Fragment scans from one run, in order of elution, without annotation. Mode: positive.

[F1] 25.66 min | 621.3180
mz,intensity
158.984,2
215.177,5
241.168,9
271.171,14
279.077,6
335.116,17
377.003,1
433.177,14
453.146,5
509.220,45
565.257,100
565.935,4
603.576,2
621.322,27

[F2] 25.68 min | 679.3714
mz,intensity
437.346,17
453.244,20
519.178,10
533.539,16
539.477,10
598.441,20
603.269,12
618.997,12
635.464,10
648.956,19
661.306,61
662.556,100
669.922,14
670.629,33

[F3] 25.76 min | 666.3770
mz,intensity
184.075,2
189.950,1
215.147,3
223.055,4
271.208,5
279.118,8
311.294,2
335.180,10
433.159,6
453.127,5
472.779,1
509.190,43
565.253,14
621.316,100

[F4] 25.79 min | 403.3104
mz,intensity
136.055,2
137.916,2
140.111,2
193.996,2
283.266,31
284.269,100

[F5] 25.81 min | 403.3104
mz,intensity
195.102,2
265.314,2
271.074,3
275.182,2
283.286,31
284.314,100
329.154,5
329.866,2
340.350,2
357.228,2
359.153,2
385.346,17
386.228,3
394.823,4

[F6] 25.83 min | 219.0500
mz,intensity
109.089,11
121.052,13
141.000,100
145.020,8
149.148,26
159.000,7
163.140,14
163.812,10
173.194,8
175.116,13
177.201,12
177.999,6
191.075,21
201.124,25

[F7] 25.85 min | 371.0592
mz,intensity
111.024,3
129.008,7
146.974,4
195.083,10
241.165,4
259.216,19
295.052,4
309.311,5
310.989,8
328.354,3
329.022,55
353.026,23
354.212,3
355.129,100

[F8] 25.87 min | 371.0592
mz,intensity
129.014,7
177.105,3
195.070,19
241.194,5
259.288,15
265.212,2
268.841,6
295.105,11
309.308,5
311.161,7
329.048,82
329.947,2
353.232,21
355.070,100

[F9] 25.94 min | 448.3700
mz,intensity
141.147,7
171.178,100
290.167,7
388.270,5
402.753,5
403.411,47
405.250,5
406.806,7
427.256,5
430.473,16
431.318,25
432.293,18
439.747,8
440.353,5

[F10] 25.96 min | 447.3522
mz,intensity
99.132,21
141.142,47
289.214,94
307.211,47
361.045,8
363.058,9
384.056,8
387.324,17
388.167,16
409.902,8
411.693,13
429.359,51
431.206,100
432.062,11

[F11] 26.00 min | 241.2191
mz,intensity
129.074,4
135.124,4
143.116,8
171.120,4
181.138,9
185.153,12
187.114,5
191.189,8
195.187,12
199.224,7
205.190,16
209.120,37
223.205,100
224.126,10

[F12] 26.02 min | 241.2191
mz,intensity
109.096,4
111.135,2
135.173,2
157.169,5
167.207,4
171.130,3
177.172,3
182.157,3
185.088,7
187.187,2
209.242,36
213.090,5
223.203,100
224.106,10

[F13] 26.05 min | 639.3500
mz,intensity
337.267,3
387.062,4
412.338,3
433.262,5
525.445,4
526.936,10
554.237,4
579.380,3
581.226,10
582.346,14
583.355,100
620.731,4
621.501,22
622.465,19

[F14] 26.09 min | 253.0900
mz,intensity
137.136,10
151.162,13
175.014,32
177.074,23
179.197,6
183.187,5
189.110,6
193.123,45
195.012,25
197.151,23
211.076,35
221.164,9
225.273,6
235.237,100

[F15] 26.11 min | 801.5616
mz,intensity
219.229,100
544.536,9
545.504,42
559.663,21
573.698,21
574.660,8
703.782,9
745.473,16
747.514,7
757.504,10
767.267,9
774.304,7
783.484,21
784.648,44

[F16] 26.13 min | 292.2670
mz,intensity
135.120,7
142.124,6
151.120,6
163.069,7
177.131,13
180.163,6
187.171,9
189.096,9
191.196,8
222.215,6
233.093,8
257.255,19
274.196,29
275.208,100

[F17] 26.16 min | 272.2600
mz,intensity
98.976,15
116.969,11
116.987,7
117.975,5
158.156,72
159.159,100
160.162,19
230.144,6
254.200,8
254.286,8

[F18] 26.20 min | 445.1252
mz,intensity
283.353,3
325.307,1
341.066,6
356.335,1
360.074,1
369.339,1
387.381,1
399.739,1
400.738,1
409.488,3
413.144,1
427.025,20
428.231,10
429.125,100

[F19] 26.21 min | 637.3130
mz,intensity
239.049,2
295.113,1
337.027,6
393.090,15
469.123,2
525.186,30
581.249,100
637.312,17

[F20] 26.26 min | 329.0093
mz,intensity
174.953,12
176.952,3
244.946,1
250.972,56
252.953,100
253.882,1
255.082,1
268.236,19
269.233,5
293.301,1
299.702,1
301.159,2
311.083,14
319.790,2

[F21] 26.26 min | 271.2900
mz,intensity
158.156,100
159.159,28

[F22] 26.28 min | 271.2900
mz,intensity
147.143,4
157.144,2
158.106,100
159.122,39
163.156,3
211.182,3
215.269,22
226.083,2
227.060,2
228.106,2
229.261,4
239.221,7
253.227,27
254.212,2

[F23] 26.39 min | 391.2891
mz,intensity
113.129,11
148.930,40
166.977,24
195.076,2
251.103,2
257.283,2
261.100,10
279.095,100
280.095,1
315.364,1
331.408,1
345.298,2
373.284,9
391.291,2

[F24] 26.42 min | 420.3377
mz,intensity
171.118,42
171.865,3
266.272,1
294.264,1
334.357,2
343.068,2
365.192,1
384.271,2
403.330,100
404.371,1
411.271,3
411.943,1

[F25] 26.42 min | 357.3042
mz,intensity
110.151,4
122.070,4
171.006,4
174.873,4
245.081,21
268.998,4
272.951,4
273.113,7
285.013,22
286.013,14
287.010,100
288.005,7
296.297,16
341.046,4

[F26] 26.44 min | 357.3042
mz,intensity
115.107,41
227.127,19
245.120,80
267.066,18
268.044,19
269.012,100
296.352,59
312.317,26
315.184,21
321.217,19
327.299,18
339.239,83
340.200,64
341.222,39

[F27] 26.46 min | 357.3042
mz,intensity
115.044,17
133.162,14
173.139,11
187.216,9
191.100,11
245.251,42
257.133,8
269.107,61
287.168,8
297.289,31
321.281,10
339.278,100
340.209,67
341.130,16

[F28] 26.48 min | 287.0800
mz,intensity
157.121,6
177.082,73
187.006,9
189.117,12
222.855,8
225.126,9
227.218,12
231.229,27
243.237,8
244.301,52
245.308,24
255.224,6
259.232,15
269.194,100

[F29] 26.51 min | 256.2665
mz,intensity
116.110,12
130.159,6
149.186,6
157.081,13
170.178,11
171.064,6
178.003,11
182.159,7
184.176,6
186.213,12
210.123,14
214.222,35
238.201,100
239.205,13

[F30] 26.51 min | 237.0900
mz,intensity
116.969,73
134.980,13
152.991,4
159.017,1
195.038,100
219.213,1

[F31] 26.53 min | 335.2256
mz,intensity
95.087,16
119.980,8
123.119,8
132.007,7
141.848,6
149.025,100
149.136,7
178.162,8
190.788,7
195.009,15
247.038,8
252.151,7
265.272,7

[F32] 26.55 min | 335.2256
mz,intensity
137.048,10
148.951,98
179.067,6
195.054,30
205.088,22
223.054,6
233.104,100
251.080,17
275.186,8
277.166,10
279.237,8
289.841,7
299.352,11
317.387,32

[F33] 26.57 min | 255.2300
mz,intensity
143.100,4
157.163,4
163.212,4
185.219,4
195.203,4
199.131,9
201.206,6
205.249,6
209.134,4
219.168,16
223.266,15
227.169,5
237.168,100
238.131,6

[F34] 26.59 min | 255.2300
mz,intensity
115.108,3
143.178,4
162.983,5
171.156,6
185.082,5
199.104,11
201.197,3
205.219,5
209.119,9
219.250,21
223.231,16
227.287,4
237.186,100
238.210,4

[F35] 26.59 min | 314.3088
mz,intensity
104.072,7
254.287,9
272.297,100
296.298,19
314.308,100

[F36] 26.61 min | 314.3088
mz,intensity
206.159,2
272.310,100
273.278,4
282.343,2
285.144,1
296.274,54
297.208,9

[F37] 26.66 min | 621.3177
mz,intensity
215.135,5
241.231,9
243.163,2
271.198,16
279.082,8
335.154,21
433.183,15
434.113,2
453.171,6
509.218,44
564.604,5
565.285,100
566.232,2
621.313,27

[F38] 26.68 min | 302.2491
mz,intensity
135.070,13
140.975,9
159.154,8
185.165,8
223.256,18
224.104,16
226.167,11
227.223,26
256.214,16
260.017,13
267.259,14
270.304,33
284.273,60
285.273,100

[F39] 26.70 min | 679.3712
mz,intensity
305.319,12
344.311,11
367.219,10
459.433,9
491.097,9
509.191,11
594.390,24
615.956,10
618.372,8
634.373,24
647.364,8
656.052,9
661.818,68
662.604,100

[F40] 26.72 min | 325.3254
mz,intensity
95.087,100
97.102,53
109.102,81
121.102,52
151.149,40
152.085,37
154.982,37
194.993,35
309.964,67

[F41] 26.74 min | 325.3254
mz,intensity
99.007,4
147.184,13
157.114,6
165.097,6
199.226,7
223.271,8
241.269,9
251.177,11
265.261,10
269.268,4
271.290,6
293.206,13
307.246,100
318.031,4

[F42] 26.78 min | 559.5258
mz,intensity
149.038,3
245.214,18
263.245,15
280.250,100
280.884,8
331.280,2
387.399,3
398.335,4
460.378,4
478.563,3
499.109,9
529.231,3
541.542,22
542.557,9

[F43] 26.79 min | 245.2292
mz,intensity
109.151,13
119.068,18
121.055,33
123.082,16
133.043,45
135.080,32
147.083,66
149.079,49
161.092,95
163.095,59
175.114,100
189.119,74
203.155,36
217.138,33

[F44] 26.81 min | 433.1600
mz,intensity
159.079,2
210.898,4
215.128,11
223.035,7
244.983,10
271.197,12
279.085,29
319.021,2
320.964,53
322.914,22
335.166,78
377.080,100
414.391,2
415.312,7

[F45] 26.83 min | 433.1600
mz,intensity
159.116,2
215.146,11
223.031,9
227.025,2
243.212,2
244.958,12
271.186,10
279.063,29
318.928,2
320.968,50
322.897,8
335.140,70
377.073,100
415.414,5

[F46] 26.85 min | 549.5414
mz,intensity
163.092,25
219.016,22
227.212,21
251.296,45
255.120,22
313.309,100
461.356,33
464.259,59
465.023,23
492.341,23
503.532,31
521.263,23
531.349,80
532.651,62

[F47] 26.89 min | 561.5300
mz,intensity
242.973,8
246.287,13
255.154,16
280.320,25
281.237,45
282.292,23
292.299,100
333.216,14
426.106,8
449.435,9
525.564,9
543.413,73
544.334,39
545.051,11

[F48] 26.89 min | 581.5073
mz,intensity
135.884,2
147.118,4
150.004,3
229.906,3
239.052,3
260.714,3
296.121,2
337.027,28
345.932,3
374.196,2
393.090,52
403.405,3
469.122,13
525.185,100

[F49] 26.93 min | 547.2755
mz,intensity
275.297,6
311.264,16
333.232,6
407.317,8
432.123,6
441.410,6
487.427,8
489.108,11
491.139,9
515.890,8
528.606,8
529.654,100
530.511,49
539.542,9

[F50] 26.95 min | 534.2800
mz,intensity
433.163,100
434.036,3
474.539,1
477.349,2
478.300,34
488.380,4
489.306,12
515.616,1
516.452,3
517.396,3
525.147,2

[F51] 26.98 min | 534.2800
mz,intensity
255.250,1
377.139,1
433.155,100
478.296,28
488.446,2
489.223,11
515.563,2
516.519,4
517.460,2
525.815,2

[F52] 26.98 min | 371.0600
mz,intensity
106.087,4
116.969,12
159.017,3
195.038,100
227.178,8
242.178,6
268.953,7
285.013,5
311.000,9
329.011,12
339.304,10
353.048,4
355.073,7
371.058,8

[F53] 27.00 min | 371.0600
mz,intensity
129.091,9
147.108,5
195.035,8
241.217,6
242.211,22
259.213,18
295.037,5
310.997,3
329.011,30
339.354,29
353.248,10
354.309,2
355.097,100
356.087,4

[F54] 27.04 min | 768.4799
mz,intensity
467.385,13
488.260,28
489.228,29
495.361,58
497.504,9
509.512,11
523.518,100
524.390,10
537.390,19
551.637,20
627.603,14
683.221,16
684.039,9
750.508,15

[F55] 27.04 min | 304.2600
mz,intensity
114.924,68
126.885,80
157.985,100
184.849,85
262.866,75
280.262,87

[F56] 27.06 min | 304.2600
mz,intensity
81.086,6
192.177,4
215.237,15
216.161,8
218.171,6
228.181,5
244.119,9
247.240,16
248.153,100
259.083,7
262.161,5
276.133,7
286.241,54
287.269,27

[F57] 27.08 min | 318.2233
mz,intensity
151.071,13
186.110,16
188.919,12
191.183,11
208.792,18
213.240,15
263.185,12
271.263,15
272.896,21
286.023,12
296.058,27
300.168,87
301.045,100
313.102,13

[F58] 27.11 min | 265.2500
mz,intensity
92.936,1
95.086,2
110.106,2
121.103,2
124.121,1
142.176,1
147.166,1
218.874,1
220.242,2
247.235,4
254.829,1
265.246,100

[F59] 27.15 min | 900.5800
mz,intensity
504.153,40
601.477,100
603.711,73
622.512,59
705.174,16
783.521,17
798.632,18
800.667,21
815.615,17
824.840,14
826.387,28
840.018,20
882.384,37
883.726,90

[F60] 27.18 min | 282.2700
mz,intensity
157.112,1
166.190,1
167.179,2
181.174,1
186.204,1
200.122,2
219.183,1
226.258,1
245.262,3
246.288,4
247.266,37
264.292,10
265.238,100
266.079,1

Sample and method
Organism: Mus musculus
MS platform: LTQ Orbitrap Velos
Preparation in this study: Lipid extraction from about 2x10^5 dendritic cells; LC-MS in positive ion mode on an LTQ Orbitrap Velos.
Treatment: West Nile virus wild type (WNV-NY)
Time: 8 h
Method: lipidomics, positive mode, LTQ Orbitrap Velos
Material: dendritic cells
Dataset: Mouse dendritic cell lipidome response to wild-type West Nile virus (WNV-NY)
